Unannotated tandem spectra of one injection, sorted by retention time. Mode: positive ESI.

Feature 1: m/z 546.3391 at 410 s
104.1070	43
184.0742	34
207.9978	21
243.1026	20
282.0348	31
333.2061	21
341.3141	28
461.2558	80
462.2587	23
487.2779	100

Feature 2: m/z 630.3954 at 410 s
146.9838	18
256.1471	12
285.1579	13
447.3423	47
448.3577	19
449.3351	12
553.1623	12
571.3398	100
572.3402	41
573.3483	30

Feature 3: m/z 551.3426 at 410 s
184.0726	100
214.9177	27
220.9305	19
269.1342	18
341.3123	18
343.3153	39
414.1765	18
461.2724	28
462.2694	36
549.3262	19

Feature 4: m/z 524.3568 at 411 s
98.9847	15
104.1076	51
124.9998	20
155.0081	20
173.0210	24
184.0724	100
236.1483	25
341.3031	61
405.2736	15
458.2416	16

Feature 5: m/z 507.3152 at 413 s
137.0637	98
149.1357	95
185.1013	100
334.8858	76
339.0504	78
367.3388	76
398.2286	86
437.3125	89
448.2969	89
451.2302	89

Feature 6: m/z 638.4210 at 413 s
98.9839	7
184.0414	9
184.0736	100
204.8385	8
226.9485	12
347.2010	8
373.2344	22
375.2922	10
459.2427	8
638.4250	11

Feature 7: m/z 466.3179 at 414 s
155.0087	25
251.9122	5
294.3142	100
295.3184	32
296.3177	7
312.3243	16
392.2934	6
448.3208	13
463.2954	7
464.3084	9

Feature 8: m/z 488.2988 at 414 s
120.9641	31
176.9914	82
195.0081	18
270.1630	11
427.2589	11
428.2748	14
445.2667	100
445.3353	11
446.2672	30
447.2737	14

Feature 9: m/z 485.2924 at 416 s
97.0257	3
145.9945	7
176.9922	7
195.0052	5
210.9629	4
312.3263	3
427.2547	17
445.2685	100
446.2683	3
449.2499	2

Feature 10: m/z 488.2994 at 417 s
120.9649	15
145.9948	6
176.9923	68
177.9924	6
194.9984	18
196.0039	8
365.2968	6
427.2549	13
445.2682	100
446.2686	24

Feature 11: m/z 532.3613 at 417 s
104.1079	45
194.9299	15
242.9844	10
251.1422	10
288.9204	11
291.2117	10
401.3129	10
427.9457	11
473.2997	100
474.3021	36

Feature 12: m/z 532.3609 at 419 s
104.1067	53
156.0460	12
254.1380	9
377.6717	10
413.1119	12
473.3000	100
474.3056	25
475.3100	9
497.8295	10
515.3427	10

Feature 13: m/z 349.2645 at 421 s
107.0871	9
109.0641	10
119.0856	10
121.1018	11
123.0805	28
179.1428	100
180.1465	12
193.1586	12
293.2084	12
294.2129	13

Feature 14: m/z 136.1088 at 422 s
106.0628	18
106.1070	27
107.0871	12
118.0595	13
120.0793	23
121.0883	100
122.0883	19
133.0858	16
134.0944	31
136.1116	17

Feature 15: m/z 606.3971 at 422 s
125.0075	18
149.0631	17
158.9681	20
184.0727	100
186.0803	19
200.9497	15
204.0535	16
204.9073	17
343.0607	17
365.4462	16

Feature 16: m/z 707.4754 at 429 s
158.9668	85
184.0682	80
278.1075	88
314.0081	88
349.2701	94
368.2096	82
395.2087	95
473.2216	91
522.8784	91
572.8380	100

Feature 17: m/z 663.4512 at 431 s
184.0751	100
209.0817	27
262.9212	25
297.2505	25
329.2073	21
361.2807	21
385.1609	23
392.8729	21
399.2624	28
615.4218	25

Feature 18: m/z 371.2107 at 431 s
97.0649	15
107.9661	16
143.0838	14
163.0106	16
169.0981	15
185.1312	16
213.1240	15
239.1805	14
245.1155	100
330.2292	14

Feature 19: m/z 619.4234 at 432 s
184.0740	100
264.9354	69
298.0950	70
301.9143	90
347.1754	69
381.9843	72
398.8885	72
486.8601	72
517.8028	87
559.3102	73

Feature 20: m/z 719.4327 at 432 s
146.9783	20
158.9655	25
164.0846	30
184.0720	100
213.1195	26
245.1112	30
367.2438	18
369.1942	24
369.2437	23
371.2194	62

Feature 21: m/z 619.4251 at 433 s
184.0711	100
240.2373	100
262.9229	85
280.8954	80
299.1576	82
351.2176	82
403.3245	84
464.9198	97
476.2434	87
491.2654	85

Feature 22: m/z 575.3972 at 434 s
168.9354	71
233.9402	68
243.9406	77
280.1954	77
304.9336	95
351.2176	71
391.3131	82
403.3285	72
433.0160	66
515.0663	100

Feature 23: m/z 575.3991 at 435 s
153.0916	79
200.9636	67
220.9340	76
235.2388	89
289.1572	100
307.1200	81
308.2091	71
310.2599	89
391.2188	70
510.3890	69

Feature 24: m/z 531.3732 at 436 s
107.9724	80
123.0787	87
158.9649	93
199.0724	100
309.8958	82
326.0699	91
367.1908	79
403.1772	93
414.3181	75
521.8052	80

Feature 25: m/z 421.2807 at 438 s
108.0799	14
111.0084	18
133.0857	15
149.0192	22
303.2125	16
305.1423	14
353.2065	17
385.2699	40
403.2783	100
404.2770	45

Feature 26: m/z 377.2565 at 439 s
117.0714	30
119.0869	53
129.0719	33
131.0836	64
133.1004	100
135.1167	54
147.1155	34
157.1019	55
189.1632	35
269.2155	33

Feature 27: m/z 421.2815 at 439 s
91.0553	12
127.1115	14
137.1313	12
147.0435	13
165.1671	11
229.0048	13
309.1389	12
365.2097	13
403.2794	100
404.2863	56

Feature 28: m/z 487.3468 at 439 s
123.1203	46
176.9802	50
184.0711	58
196.1346	57
367.1972	81
385.2697	55
403.2824	100
404.2788	66
481.1197	48
485.2581	48

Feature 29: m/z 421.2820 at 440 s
135.0372	12
209.1332	12
289.1534	12
289.9052	11
291.1637	14
305.1557	11
385.2710	19
401.2951	11
403.2787	100
404.2809	15

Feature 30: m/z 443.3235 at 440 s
116.0675	68
141.0247	94
229.0409	67
245.0794	64
261.1168	67
289.1974	77
293.2865	100
329.1092	69
339.2079	72
388.1500	72

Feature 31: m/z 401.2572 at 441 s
140.9874	13
141.0984	20
149.1167	17
172.9767	13
212.0159	20
268.0220	14
332.2007	13
358.9661	15
383.2227	13
399.3075	100

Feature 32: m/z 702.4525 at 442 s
184.0728	100
226.9499	34
284.1339	19
294.9495	19
397.2386	26
414.7478	20
414.8816	20
417.7361	19
599.7985	19
661.7427	19

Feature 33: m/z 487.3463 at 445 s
104.9702	69
109.1064	77
176.9937	100
184.0686	84
189.1304	84
220.9370	79
263.1212	74
346.7861	78
380.8959	77
485.3186	84

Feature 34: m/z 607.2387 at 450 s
164.1205	51
226.9507	61
237.1079	64
337.1594	56
347.1961	85
454.4457	50
548.2213	54
567.8008	51
579.2595	100
596.9554	60

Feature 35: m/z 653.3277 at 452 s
315.1417	17
363.1487	18
557.3046	19
562.2950	17
575.3107	82
576.3189	38
593.3239	48
594.3320	27
635.3333	100
636.3395	23

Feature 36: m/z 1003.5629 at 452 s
164.0810	11
193.0822	9
215.1399	12
226.9568	6
245.1163	23
355.2248	15
373.2355	100
374.2368	26
653.3452	14
654.3460	7

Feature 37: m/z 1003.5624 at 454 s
136.0920	13
153.0501	14
181.0895	13
193.0786	24
215.1396	59
226.9622	14
355.2139	16
373.2349	100
487.2432	13
999.5544	13

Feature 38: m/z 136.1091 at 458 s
105.0580	12
106.0637	20
118.0602	17
120.0804	30
121.0885	100
122.0718	18
123.0964	12
134.0949	43
136.1121	26

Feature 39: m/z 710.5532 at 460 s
139.0751	15
200.9610	19
355.2220	100
356.2286	36
378.3335	41
379.2368	16
379.3376	37
381.2344	16
399.2570	17
553.8271	16

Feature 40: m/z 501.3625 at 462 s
158.9634	83
240.9199	71
291.1475	86
299.2139	84
331.2799	90
358.8981	100
427.8597	71
463.3942	79
471.2931	87
497.3856	73

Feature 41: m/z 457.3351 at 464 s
101.0599	78
111.0440	78
135.0073	92
184.0740	71
254.9029	71
295.2225	100
325.3261	88
391.1400	88
395.2520	86
415.2782	88

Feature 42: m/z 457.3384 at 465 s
88.0442	100
123.0409	74
125.0513	60
184.0658	51
265.1393	66
288.9168	51
389.2686	48
415.1847	51
417.2425	67
437.1296	66

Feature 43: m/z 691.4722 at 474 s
184.0786	9
200.9540	12
351.1848	8
357.2384	100
358.2403	19
359.2333	8
361.2056	8
391.9323	8
434.1690	8
627.0943	8

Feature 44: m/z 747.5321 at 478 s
184.0741	10
379.9102	3
381.2430	4
385.2087	3
385.2698	100
386.2711	42
387.2784	10
389.2606	5
567.3118	3
631.7868	3

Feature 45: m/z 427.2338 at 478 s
104.1096	18
121.1039	19
167.0551	17
189.0147	41
220.9405	18
287.0933	19
393.2343	100
394.2495	24
425.2206	16
425.2894	27

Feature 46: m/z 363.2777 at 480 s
109.0653	15
119.0844	16
123.0804	13
131.0834	10
135.0806	9
145.0993	9
147.1195	11
179.1426	100
180.1466	17
363.2830	7

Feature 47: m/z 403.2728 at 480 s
93.0681	18
179.1400	28
273.1453	21
274.1490	21
363.2871	22
364.2907	22
371.2539	18
385.2736	100
386.2811	31
387.2751	20

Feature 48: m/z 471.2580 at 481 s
107.9704	10
251.1993	9
273.1449	12
277.0765	9
385.2706	100
386.2735	13
387.2865	10
403.2786	38
404.2888	20
433.1534	9

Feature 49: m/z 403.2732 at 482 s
136.0732	7
171.1401	9
175.1506	7
179.1485	7
180.1425	6
239.1900	7
363.2837	14
385.2694	100
386.2720	28
387.2653	10

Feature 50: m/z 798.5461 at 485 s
158.9628	13
184.0738	100
185.0809	9
243.9436	10
309.3034	9
339.2813	8
391.3169	9
440.8843	9
618.4610	8
780.5512	10

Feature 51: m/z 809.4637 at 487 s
104.1074	59
107.0870	75
119.0865	73
313.2713	77
331.2250	100
335.2466	57
355.2385	59
398.9131	58
472.9033	91
807.5814	82

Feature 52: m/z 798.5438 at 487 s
138.0956	16
161.1306	14
184.0711	100
200.9495	18
226.9482	45
354.8897	16
383.2549	19
433.3681	15
535.8403	15
691.0923	16

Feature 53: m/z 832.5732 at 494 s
184.0735	100
185.0792	33
294.3140	17
362.9200	21
381.1955	17
392.2946	17
449.9089	18
608.9078	17
830.6019	18
832.5828	50

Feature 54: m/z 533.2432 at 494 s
197.9789	22
225.0771	18
332.2586	18
383.8695	19
502.2128	17
505.2505	18
514.5726	16
515.2416	100
516.2497	47
517.2587	27

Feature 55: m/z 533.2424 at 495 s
190.9247	11
223.1286	10
262.9193	10
350.9944	11
403.2571	10
478.2658	10
489.2655	17
505.2576	12
515.2457	100
516.2498	27

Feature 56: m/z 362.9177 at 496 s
137.1059	24
158.9635	100
180.1449	22
224.9129	21
226.9399	22
249.1657	21
279.2047	21
302.2161	24
341.2533	20
361.2433	41

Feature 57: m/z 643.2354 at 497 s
135.1209	100
216.9211	76
301.1925	69
301.2186	60
303.2198	61
304.9138	58
356.9094	54
431.8871	90
437.1930	76
574.8505	70

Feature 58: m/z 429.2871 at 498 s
158.9641	28
277.1028	11
333.2438	10
388.2683	12
389.3074	14
390.2944	10
411.2876	100
412.2924	33
413.3138	14
427.3446	19

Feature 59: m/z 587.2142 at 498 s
216.9118	43
219.0921	39
226.9528	100
334.0564	40
371.0945	49
473.9751	53
511.2211	47
527.1996	56
528.1978	53
543.2377	90

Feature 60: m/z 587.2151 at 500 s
197.9759	41
226.9438	52
301.2059	40
483.2125	64
511.2156	100
527.2241	50
528.2253	46
541.2117	41
585.3276	53
585.4190	49

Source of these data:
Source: Acropora yongei
Mass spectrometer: maXis
Extract: 70% methanol
Material: coral tissue extract
Method: C18 UPLC, positive ESI, maXis Q-TOF
Data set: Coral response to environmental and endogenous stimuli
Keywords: coral, bleaching, growth, ontogeny
